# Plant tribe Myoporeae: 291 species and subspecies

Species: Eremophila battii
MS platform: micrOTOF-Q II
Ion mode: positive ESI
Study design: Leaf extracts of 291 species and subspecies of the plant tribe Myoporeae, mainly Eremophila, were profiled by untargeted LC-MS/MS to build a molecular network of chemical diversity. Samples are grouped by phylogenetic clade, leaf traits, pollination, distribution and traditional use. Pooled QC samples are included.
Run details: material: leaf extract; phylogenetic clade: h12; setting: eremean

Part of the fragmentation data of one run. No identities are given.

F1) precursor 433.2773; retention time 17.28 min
M/Z          RA
=========================
67.056       20.89
69.069       13.51
95.050       100.00
95.084       17.04
96.052       12.07
105.070      22.45
109.101      12.21
113.060      99.02
131.086      26.44
133.103      17.16
135.117      17.94
145.101      97.71
147.118      22.58
149.130      15.66
159.116      41.19
161.128      9.99
173.133      49.80
175.142      10.25
179.107      19.13
187.149      15.54
201.161      20.50
257.228      29.25
258.233      11.75
285.221      71.34
286.228      21.47
303.239      14.82
369.282      9.33
397.271      17.88

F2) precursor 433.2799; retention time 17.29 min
M/Z          RA
=========================
67.054       13.59
69.071       17.02
81.070       17.38
95.049       100.00
96.051       13.40
105.071      22.40
109.101      12.05
113.059      79.15
119.084      14.93
131.084      18.36
133.101      17.20
145.101      64.70
147.115      26.00
149.131      15.66
159.117      27.61
161.131      10.03
173.133      39.11
174.137      11.81
175.109      7.71
175.149      13.10
179.107      12.85
187.147      12.67
201.166      16.71
257.225      33.79
285.223      39.11
286.225      7.89
303.234      8.33
369.280      7.65

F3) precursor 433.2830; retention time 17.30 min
M/Z          RA
=========================
69.070       9.21
81.070       10.26
95.049       85.21
96.053       9.12
105.074      14.29
107.096      10.34
109.100      9.53
111.114      8.89
113.060      85.21
119.085      9.37
131.087      22.22
133.097      12.60
135.117      17.44
145.104      100.00
147.118      27.22
149.133      14.29
159.120      34.01
161.095      9.05
161.128      11.63
173.131      45.00
175.149      9.94
179.113      13.65
187.151      16.80
193.120      12.36
201.162      18.82
257.227      24.63
285.216      47.17
369.272      11.07

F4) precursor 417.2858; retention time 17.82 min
M/Z          RA
=========================
69.069       33.25
81.072       17.37
95.086       19.08
97.064       21.02
105.071      25.78
109.100      16.04
115.076      15.49
119.084      10.40
121.100      11.06
131.085      25.49
133.102      28.20
145.102      100.00
147.116      29.25
151.072      9.52
159.116      57.86
160.118      11.11
161.129      15.87
163.142      10.73
173.132      45.58
179.105      16.81
185.132      11.11
187.148      17.92
201.163      23.56
211.149      12.56
257.226      44.19
285.222      33.30
303.229      22.40
371.293      17.48

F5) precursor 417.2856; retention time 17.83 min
M/Z          RA
=========================
69.070       24.68
81.072       10.97
83.084       11.41
95.088       14.47
105.070      28.32
109.102      14.18
115.075      15.31
119.085      18.77
131.085      31.23
133.101      21.15
135.117      11.94
145.101      100.00
146.106      20.68
147.118      19.73
149.134      9.34
159.116      51.46
161.133      10.05
173.132      59.47
174.136      10.05
175.110      12.84
175.146      12.20
179.106      17.09
187.149      22.05
201.165      17.32
257.227      39.31
285.221      39.50
303.234      19.62
371.297      17.93

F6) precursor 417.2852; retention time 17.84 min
M/Z          RA
=========================
69.070       23.91
81.070       10.41
95.086       10.79
97.064       8.70
105.069      29.10
107.084      8.78
109.101      14.17
115.076      11.12
119.086      16.22
131.085      26.76
133.100      19.14
135.116      7.87
145.101      100.00
146.105      10.30
147.117      21.90
149.132      9.75
159.116      46.66
173.133      50.15
174.135      9.38
175.147      11.07
179.107      7.83
187.149      16.49
201.164      16.92
257.226      30.13
285.223      30.76
303.230      16.27
371.292      19.02
399.286      10.05

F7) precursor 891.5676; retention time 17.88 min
M/Z          RA
=========================
455.276      13.49
456.271      10.46
457.289      100.00
457.450      4.50
458.292      29.10
459.310      6.62

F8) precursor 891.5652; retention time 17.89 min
M/Z          RA
=========================
455.281      10.04
456.271      13.54
457.292      100.00
458.290      30.42
458.435      4.49
459.311      5.77
802.421      4.49

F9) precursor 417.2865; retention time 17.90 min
M/Z          RA
=========================
69.069       31.30
81.070       21.28
95.086       12.55
105.069      27.34
107.085      9.52
109.100      13.55
115.076      9.43
119.084      17.18
121.103      10.46
131.085      29.83
133.102      20.25
145.102      100.00
146.105      16.11
147.116      24.51
149.133      9.11
159.117      36.99
160.119      9.41
173.133      56.45
175.114      8.66
175.146      10.69
179.107      14.32
187.148      14.34
201.162      18.46
257.227      36.82
285.222      30.47
303.230      11.54
371.295      13.89
399.291      11.22

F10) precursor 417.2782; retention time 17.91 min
M/Z          RA
=========================
69.070       25.73
81.070       15.77
95.085       12.89
97.066       12.16
105.070      26.61
107.086      12.12
109.101      10.64
111.116      10.55
115.077      9.64
119.087      13.18
131.087      24.66
133.100      16.97
135.118      9.49
145.101      100.00
146.104      12.16
147.118      20.24
149.132      10.44
159.117      48.58
173.133      47.19
175.145      11.77
179.104      11.50
187.150      15.94
201.162      18.55
257.227      33.98
285.220      32.01
303.233      12.15
371.293      13.56
399.291      13.73

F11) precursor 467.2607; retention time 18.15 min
M/Z          RA
=========================
109.105      5.43
119.050      8.69
140.094      7.49
145.096      9.23
147.045      100.00
148.049      11.29
165.053      28.98
187.148      5.54
368.341      5.32
450.301      5.32

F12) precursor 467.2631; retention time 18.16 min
M/Z          RA
=========================
119.047      8.61
145.098      5.15
147.044      100.00
148.048      13.88
165.055      21.55
166.059      5.28
257.221      4.40
